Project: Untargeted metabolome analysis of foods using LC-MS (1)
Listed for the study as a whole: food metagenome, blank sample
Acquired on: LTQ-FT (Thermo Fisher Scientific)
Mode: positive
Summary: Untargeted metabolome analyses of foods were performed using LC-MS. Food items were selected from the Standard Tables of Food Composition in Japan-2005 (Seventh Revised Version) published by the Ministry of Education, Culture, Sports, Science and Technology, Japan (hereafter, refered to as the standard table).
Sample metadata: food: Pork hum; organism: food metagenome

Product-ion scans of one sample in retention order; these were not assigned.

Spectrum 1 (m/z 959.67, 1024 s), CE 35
382.913 : 33
578.886 : 100
615.390 : 47
694.264 : 32
740.292 : 63
854.922 : 43
948.093 : 35

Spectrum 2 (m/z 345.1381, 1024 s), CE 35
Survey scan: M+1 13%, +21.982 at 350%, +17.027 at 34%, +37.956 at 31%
122.888 : 15
133.994 : 24
163.106 : 49
164.047 : 43
176.135 : 14
183.100 : 36
184.000 : 67
226.114 : 47
228.039 : 20
248.255 : 24
298.015 : 18
298.738 : 34
310.130 : 28
318.017 : 20
326.140 : 29
328.142 : 100
329.009 : 27
330.162 : 28

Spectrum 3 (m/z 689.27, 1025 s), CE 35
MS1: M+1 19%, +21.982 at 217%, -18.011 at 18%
305.255 : 24
344.997 : 11
347.327 : 26
365.276 : 14
507.103 : 18
509.379 : 52
509.998 : 10
527.236 : 100
569.592 : 12
587.097 : 19
605.606 : 7
629.109 : 53
631.035 : 43
653.126 : 10
671.354 : 39

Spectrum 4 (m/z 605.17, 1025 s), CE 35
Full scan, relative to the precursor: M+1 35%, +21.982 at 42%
242.880 : 100
345.075 : 19
362.354 : 23
429.118 : 23
442.086 : 16
443.165 : 58
472.166 : 35
487.323 : 36
506.861 : 43
510.834 : 22
524.369 : 17
529.321 : 34
539.252 : 46
542.344 : 19
569.150 : 26
569.971 : 16
587.014 : 34
588.147 : 39

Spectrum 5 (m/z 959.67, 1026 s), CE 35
556.319 : 47
614.853 : 34
869.313 : 35
915.963 : 100

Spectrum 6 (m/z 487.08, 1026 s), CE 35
227.021 : 6
305.066 : 16
325.064 : 4
367.151 : 100
369.122 : 6

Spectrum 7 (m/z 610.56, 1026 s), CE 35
235.081 : 30
356.180 : 26
363.178 : 37
367.072 : 34
405.978 : 32
433.960 : 46
479.975 : 38
527.813 : 42
538.889 : 29
547.789 : 62
555.039 : 66
569.548 : 87
572.104 : 100
573.318 : 48
574.204 : 46
592.191 : 98
593.057 : 49
594.423 : 75

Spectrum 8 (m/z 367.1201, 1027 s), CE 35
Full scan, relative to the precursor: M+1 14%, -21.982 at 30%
204.978 : 100
206.007 : 53

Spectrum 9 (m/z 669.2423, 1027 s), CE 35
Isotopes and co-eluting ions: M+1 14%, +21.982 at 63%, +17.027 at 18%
240.260 : 7
324.368 : 12
325.155 : 18
366.736 : 10
419.917 : 5
452.306 : 8
486.794 : 7
500.016 : 5
502.029 : 4
507.024 : 52
529.300 : 100
537.117 : 5
550.128 : 8
551.417 : 8
570.966 : 6
571.593 : 12
621.521 : 5
632.938 : 17

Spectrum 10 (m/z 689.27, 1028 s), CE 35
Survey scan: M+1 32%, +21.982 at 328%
347.071 : 17
365.161 : 5
400.205 : 5
469.553 : 5
509.367 : 59
514.437 : 8
527.257 : 100
560.168 : 12
603.153 : 5
629.656 : 13
663.562 : 24
671.509 : 7
672.308 : 6
680.912 : 7

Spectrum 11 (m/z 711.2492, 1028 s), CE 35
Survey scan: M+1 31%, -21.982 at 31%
350.346 : 64
367.305 : 100
368.445 : 88
453.146 : 51
582.552 : 71
614.128 : 30

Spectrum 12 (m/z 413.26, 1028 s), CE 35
172.955 : 4
188.914 : 5
267.250 : 10
292.278 : 15
301.238 : 100
314.759 : 11
322.921 : 9
367.295 : 10
369.108 : 5
371.391 : 7
377.330 : 6
390.148 : 16
394.817 : 14

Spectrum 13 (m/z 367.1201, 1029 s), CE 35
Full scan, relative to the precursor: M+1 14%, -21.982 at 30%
181.980 : 5
204.980 : 100
206.082 : 75
327.310 : 5
350.132 : 6

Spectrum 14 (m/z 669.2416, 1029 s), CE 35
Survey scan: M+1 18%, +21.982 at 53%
323.980 : 7
325.043 : 7
345.223 : 11
403.951 : 10
420.162 : 7
504.025 : 10
529.360 : 51
551.332 : 74
571.004 : 36
581.064 : 10
633.122 : 100
639.120 : 11
647.982 : 10
651.111 : 24

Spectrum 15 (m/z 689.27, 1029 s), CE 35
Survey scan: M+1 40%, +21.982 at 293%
365.416 : 13
497.320 : 10
506.152 : 7
509.326 : 18
517.397 : 7
523.360 : 8
527.283 : 100
571.003 : 5
590.804 : 6
599.103 : 6
608.411 : 9
629.491 : 23
658.840 : 4
672.616 : 5

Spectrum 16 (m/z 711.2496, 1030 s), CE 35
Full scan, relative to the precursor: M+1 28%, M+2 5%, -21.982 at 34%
190.899 : 5
350.203 : 10
367.181 : 100
368.253 : 72
452.277 : 10
517.452 : 8
550.077 : 6
552.549 : 7
582.381 : 4
593.393 : 8
614.025 : 12
683.031 : 28
693.720 : 6

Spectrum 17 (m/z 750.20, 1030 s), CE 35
403.055 : 14
567.867 : 91
603.466 : 42
652.147 : 46
661.587 : 47
668.633 : 58
714.058 : 100
725.053 : 44
731.959 : 65

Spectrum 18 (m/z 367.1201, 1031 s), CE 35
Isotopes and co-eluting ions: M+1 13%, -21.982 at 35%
205.010 : 100
206.120 : 79

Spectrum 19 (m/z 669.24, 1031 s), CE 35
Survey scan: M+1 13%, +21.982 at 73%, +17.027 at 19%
179.791 : 9
323.963 : 19
326.195 : 8
345.017 : 25
404.109 : 16
420.440 : 10
500.224 : 15
507.105 : 13
529.221 : 98
531.037 : 15
551.110 : 100
597.004 : 28
601.228 : 12
645.471 : 46
651.420 : 12
652.412 : 42
658.281 : 12
660.906 : 37

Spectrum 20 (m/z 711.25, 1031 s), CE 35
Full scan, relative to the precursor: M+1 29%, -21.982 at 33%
286.164 : 8
350.126 : 32
367.110 : 78
368.196 : 100
387.138 : 10
565.237 : 9
612.477 : 20
613.965 : 17
654.378 : 10
676.094 : 10

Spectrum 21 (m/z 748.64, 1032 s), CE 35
490.013 : 57
522.447 : 55
691.534 : 100
704.606 : 57
713.401 : 94

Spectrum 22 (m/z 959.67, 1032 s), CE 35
565.526 : 61
615.232 : 55
667.060 : 44
923.239 : 100

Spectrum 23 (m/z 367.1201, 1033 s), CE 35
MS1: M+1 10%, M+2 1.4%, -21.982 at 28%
205.077 : 100

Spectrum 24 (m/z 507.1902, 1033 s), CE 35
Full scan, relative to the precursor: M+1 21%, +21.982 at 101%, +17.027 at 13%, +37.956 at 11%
182.971 : 14
344.926 : 19
367.190 : 100
389.046 : 10

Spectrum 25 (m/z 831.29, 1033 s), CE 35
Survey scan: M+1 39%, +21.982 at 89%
366.158 : 45
382.963 : 8
454.548 : 25
457.403 : 11
487.016 : 100
529.037 : 38
565.492 : 12
586.623 : 13
647.746 : 30
649.269 : 30
669.077 : 6
678.294 : 81
698.254 : 6
713.205 : 29
758.240 : 30

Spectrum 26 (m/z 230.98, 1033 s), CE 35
140.921 : 100
185.076 : 17
189.788 : 7

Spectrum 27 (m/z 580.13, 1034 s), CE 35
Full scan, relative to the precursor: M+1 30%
234.130 : 6
390.130 : 5
398.143 : 18
418.102 : 100
483.344 : 9
561.315 : 4

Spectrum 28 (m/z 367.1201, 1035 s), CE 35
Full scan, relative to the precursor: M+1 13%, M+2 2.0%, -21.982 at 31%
205.048 : 100

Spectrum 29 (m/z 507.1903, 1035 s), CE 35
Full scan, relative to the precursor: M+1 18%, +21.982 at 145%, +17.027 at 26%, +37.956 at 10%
183.020 : 16
325.145 : 6
344.788 : 24
367.148 : 100
389.229 : 7
418.388 : 6
489.125 : 6

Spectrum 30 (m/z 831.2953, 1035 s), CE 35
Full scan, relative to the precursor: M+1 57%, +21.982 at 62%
367.160 : 29
487.017 : 55
500.391 : 14
691.934 : 20
774.594 : 100
